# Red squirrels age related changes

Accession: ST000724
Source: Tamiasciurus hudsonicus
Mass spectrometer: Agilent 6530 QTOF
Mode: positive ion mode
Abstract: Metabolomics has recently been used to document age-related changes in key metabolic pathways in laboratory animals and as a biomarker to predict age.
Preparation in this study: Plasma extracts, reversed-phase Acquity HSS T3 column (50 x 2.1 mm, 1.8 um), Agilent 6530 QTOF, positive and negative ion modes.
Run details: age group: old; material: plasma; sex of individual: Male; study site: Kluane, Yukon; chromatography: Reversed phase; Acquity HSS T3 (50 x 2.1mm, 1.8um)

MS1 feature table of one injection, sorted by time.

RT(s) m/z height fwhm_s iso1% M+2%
1410 552.406 3.0e3 2 - -
1410 541.354 1.1e4 4 33 -
1410 689.519 7.2e3 3 42 -
1410 786.585 4.6e3 14 55 39
1410 720.534 4.5e3 3 - -
1410 428.270 2.9e3 4 - -
1411 423.346 1.1e4 3 29 -
1411 645.491 6.1e3 3 45 33
1411 501.358 3.8e3 6 - -
1411 740.490 2.9e3 3 - -
1411 369.277 1.2e4 3 26 -
1411 347.295 1.0e4 3 26 -
1411 525.362 9.5e3 3 - -
1412 453.335 1.3e4 5 33 -
1412 517.358 5.9e3 3 42 -
1412 431.358 2.9e3 4 - -
1412 557.440 6.5e3 3 38 -
1413 182.969 6.7e3 46 - -
1413 513.414 6.0e3 3 40 -
1413 882.750 3.2e3 5 - -
1413 185.110 2.9e3 8 - -
1413 469.384 6.2e3 4 31 -
1413 669.470 3.8e3 10 49 -
1413 147.953 3.4e3 22 - -
1414 141.960 1.4e4 41 - -
1414 608.463 5.9e3 4 33 -
1414 425.359 4.5e3 3 - -
1414 585.384 3.9e3 3 34 -
1414 455.322 6.0e3 8 32 -
1414 687.550 5.1e3 10 - -
1414 403.324 3.3e3 5 - -
1414 381.336 3.0e3 5 - -
1415 905.755 1.4e4 22 53 -
1415 910.784 4.1e3 20 - -
1415 784.580 6.1e3 10 56 -
1415 874.782 5.2e3 15 - -
1415 421.325 4.6e3 3 - -
1415 853.724 4.4e3 14 - -
1415 872.766 4.1e3 21 - -
1415 900.761 3.8e3 5 - -
